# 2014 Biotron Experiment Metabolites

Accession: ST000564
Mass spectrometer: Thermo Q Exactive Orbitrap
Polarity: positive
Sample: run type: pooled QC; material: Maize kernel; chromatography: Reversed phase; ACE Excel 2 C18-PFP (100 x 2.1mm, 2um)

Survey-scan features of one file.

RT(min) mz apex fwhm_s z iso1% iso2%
0.02 135.0454 1.9e5 3 - - -
0.02 123.0501 1.4e5 2 - - -
0.02 94.0336 1.1e5 1 - - -
0.02 120.0421 8.9e4 2 - - -
0.02 161.0386 8.0e4 1 - - -
0.02 103.0396 6.7e4 2 - - -
0.02 70.0296 4.5e4 2 - - -
0.03 81.0270 6.3e4 2 - - -
0.03 108.0324 5.4e4 3 - - -
0.03 157.1223 5.1e4 3 - - -
0.05 109.0721 1.2e5 2 - - -
0.05 83.0503 9.8e4 2 - - -
0.05 149.0436 9.4e4 3 - - -
0.05 253.1447 4.5e4 3 - - -
0.05 79.0425 1.8e5 3 - - -
0.05 109.0402 1.4e5 3 - - -
0.07 128.0703 6.4e5 2 - - -
0.07 138.0666 6.3e5 1 - - -
0.07 89.0354 6.1e5 3 - - -
0.07 167.0933 5.5e5 2 - - -
0.07 75.0562 5.1e5 2 - - -
0.07 165.0776 5.1e5 2 - - -
0.07 122.0467 5.0e5 2 - - -
0.07 115.0508 4.2e5 35 - - -
0.07 116.1074 3.6e5 21 - - -
0.07 212.1184 3.4e5 3 - - -
0.08 209.9463 4.5e5 3 - - -
0.08 120.0258 2.8e5 2 - - -
0.08 72.0453 1.9e5 13 - - -
0.09 158.9859 6.4e5 1 - - -
0.09 122.9644 5.7e5 1 - - -
0.09 145.9544 5.4e5 2 - - -
0.09 105.5203 5.0e5 2 - - -
0.09 108.0158 4.9e5 2 - - -
0.09 119.5275 4.8e5 2 - - -
0.09 87.0047 4.6e5 1 - - -
0.09 100.0116 3.5e5 2 - - -
0.09 276.8966 5.3e5 1 - - -
0.09 172.9567 5.1e5 2 - - -
0.09 304.8917 3.2e5 1 - - -
0.09 72.0816 3.1e5 8 - - -
0.09 267.9020 2.6e5 1 - - -
0.09 126.0918 1.8e5 22 - - -
0.09 129.0662 1.8e5 24 - - -
0.09 138.0553 1.5e5 5 - - -
0.09 92.5229 1.3e5 11 - - -
0.10 167.9986 4.3e5 2 - - -
0.10 130.9668 3.3e5 5 - - -
0.10 124.0397 3.0e5 3 - - -
0.10 88.0401 2.8e5 33 - - -
0.10 130.0867 2.6e5 19 - - -
0.10 84.0452 2.5e5 27 - - -
0.10 164.9943 2.3e5 3 - - -
0.10 104.0712 2.2e5 16 - - -
0.10 124.0762 1.5e5 19 - - -
0.10 82.0231 1.3e5 3 - - -
0.10 163.9982 1.1e5 4 - - -
0.10 73.0405 9.7e4 3 - - -
0.10 169.9979 9.0e4 2 - - -
0.10 126.0553 4.7e5 20 - - -
0.10 190.9931 3.1e5 5 - - -
0.10 165.9830 3.0e5 3 - - -
0.10 100.0764 3.0e5 17 - - -
0.10 178.9909 2.9e5 5 - - -
0.10 123.0558 2.8e5 25 - - -
0.10 172.9773 2.7e5 12 - - -
0.10 127.0506 2.5e5 20 - - -
0.10 96.0451 2.1e5 9 - - -
0.10 128.1073 1.7e5 23 - - -
0.10 108.0235 1.5e5 1 - - -
0.10 136.0759 1.3e5 15 - - -
0.10 125.0350 1.1e5 9 - - -
0.10 152.0707 1.1e5 2 - - -
0.10 170.0816 1.0e5 10 - - -
0.10 156.9663 9.5e4 9 - - -
0.10 76.0765 8.5e4 4 - - -
0.10 236.9570 7.3e4 1 - - -
0.10 199.0293 6.1e4 6 - - -
0.10 150.0916 5.7e4 12 - - -
0.11 193.9892 1.1e5 34 - - -
0.11 149.0347 9.6e4 26 - - -
0.11 149.0305 8.9e4 11 - - -
0.11 151.0758 7.0e4 15 - - -
0.11 186.9564 3.4e5 36 - - -
0.11 124.0398 3.1e5 36 - - -
0.11 98.0608 2.1e5 20 - - -
0.11 218.9845 2.0e5 5 - - -
0.11 142.0865 1.8e5 21 - - -
0.11 137.0713 1.2e5 27 - - -
0.11 130.1229 1.1e5 19 - - -
0.11 144.1022 9.1e4 25 - - -
0.11 158.0815 8.5e4 29 - - -
0.11 123.0921 6.5e4 12 - - -
0.11 100.0294 4.8e4 12 - - -
0.11 158.4899 4.4e4 3 - - -
0.11 99.0923 4.4e4 8 - - -
0.12 80.0503 2.3e5 12 - - -
0.12 93.0221 2.3e5 8 - - -
0.12 110.0606 2.0e5 23 - - -
0.12 97.9921 1.2e5 32 - - -
0.12 144.1385 4.9e4 23 - - -
0.12 133.0764 4.3e4 36 - - -
0.13 97.0404 3.3e5 30 - - -
0.13 140.1073 8.8e4 29 - - -
0.13 112.1127 4.7e4 16 - - -
0.14 193.9739 2.6e5 8 - - -
0.14 255.9444 1.1e5 13 - - -
0.14 102.0635 1.0e5 3 - - -
0.14 168.1023 5.3e4 22 - - -
0.14 106.5396 5.2e4 14 - - -
0.14 185.0234 5.8e5 15 - - -
0.14 94.0658 4.8e5 18 - - -
0.14 121.0653 1.7e5 13 - - -
0.14 105.0453 1.0e5 22 - - -
0.14 150.0553 6.3e4 26 - - -
0.14 186.0186 4.6e4 9 - - -
0.15 86.0608 6.0e5 53 - - -
0.15 85.0656 3.7e5 18 - - -
0.15 163.0459 2.6e5 13 - - -
0.15 129.0549 2.4e5 2 - - -
0.15 83.0500 1.4e5 19 - - -
0.15 136.0396 1.0e5 22 - - -
0.15 95.0192 7.5e4 8 - - -
0.15 119.0456 4.5e4 35 - - -
0.16 108.0450 2.9e5 16 - - -
0.16 82.5379 1.5e5 9 - - -
0.16 120.0449 1.2e5 11 - - -
0.16 161.0504 9.4e4 11 - - -
0.16 113.5292 5.9e4 20 - - -
0.16 233.9667 5.9e4 14 - - -
0.16 97.0655 2.9e5 19 - - -
0.16 140.0345 8.6e4 36 - - -
0.16 235.9622 5.7e4 27 - - -
0.17 99.0448 6.4e5 35 - - -
0.17 104.5239 8.7e4 31 - - -
0.17 129.9794 6.8e4 36 - - -
0.17 122.0969 6.1e4 29 - - -
0.17 99.0811 4.0e5 17 - - -
0.17 81.0707 1.5e5 19 - - -
0.17 181.0089 1.1e5 11 - - -
0.17 177.1349 6.3e4 23 - - -
0.17 109.0404 6.1e4 20 - - -
0.18 113.0967 3.2e5 21 - - -
0.18 165.0417 1.3e5 15 - - -
0.18 138.0552 1.1e5 1 - - -
0.18 109.0655 9.5e4 36 - - -
0.18 164.0299 5.7e4 33 - - -
0.18 143.1433 5.1e4 12 - - -
0.18 119.0016 4.7e4 7 - - -
0.19 158.0030 2.6e5 31 - - -
0.19 71.0500 5.9e4 21 - - -
0.19 142.9780 4.4e4 31 - - -
0.19 87.0449 6.1e5 20 - - -
0.19 76.0402 2.7e5 27 - - -
0.19 95.0863 1.2e5 26 - - -
0.19 169.0460 4.2e4 22 - - -
0.20 118.0503 2.3e5 29 - - -
0.20 100.0335 1.7e5 32 - - -
0.20 132.0040 1.5e5 36 - - -
0.20 171.1017 1.2e5 52 - - -
0.20 279.9245 6.3e4 35 - - -
0.20 102.0555 6.4e5 34 - - -
0.20 125.0965 4.7e5 28 - - -
0.20 111.0446 4.6e5 34 - - -
0.20 116.0712 4.3e5 33 - - -
0.20 131.0707 2.1e5 36 - - -
0.20 135.0556 2.0e5 52 - - -
0.20 109.1018 1.9e5 32 - - -
0.20 130.0083 1.6e5 36 - - -
0.20 153.0911 1.4e5 37 - - -
0.20 141.1276 1.2e5 22 - - -
0.20 138.0553 1.1e5 5 - - -
0.20 123.0808 1.0e5 32 - - -
0.20 132.0659 8.3e4 47 - - -
0.20 169.1225 8.3e4 42 - - -
0.20 177.9578 6.4e4 31 - - -
0.20 91.0252 6.2e4 21 - - -
0.20 148.0394 5.5e4 34 - - -
0.20 117.0915 4.9e4 35 - - -
0.20 181.0565 4.2e4 16 - - -
0.21 91.0282 3.4e5 32 - - -
0.21 101.5281 6.4e4 31 - - -
0.21 97.1019 5.8e4 27 - - -
0.22 114.0555 5.9e5 31 - - -
0.22 111.0810 4.3e5 21 - - -
0.22 95.0498 6.3e4 35 - - -
0.22 89.0798 4.4e4 37 - - -
0.22 127.0757 5.9e5 34 1 7 -
0.22 90.0557 4.9e5 29 - - -
0.22 141.0913 4.6e5 32 - - -
0.22 127.1122 3.5e5 26 - - -
0.22 155.0706 1.4e5 36 - - -
0.22 185.1536 7.8e4 58 - - -
0.23 108.5370 2.3e5 20 - - -
0.23 130.0501 1.5e5 37 - - -
0.23 83.0863 9.1e4 24 - - -
0.23 121.0399 6.6e4 2 - - -
0.24 157.1226 3.0e5 34 - - -
0.24 117.0551 2.4e5 36 - - -
0.24 120.0240 2.3e5 6 - - -
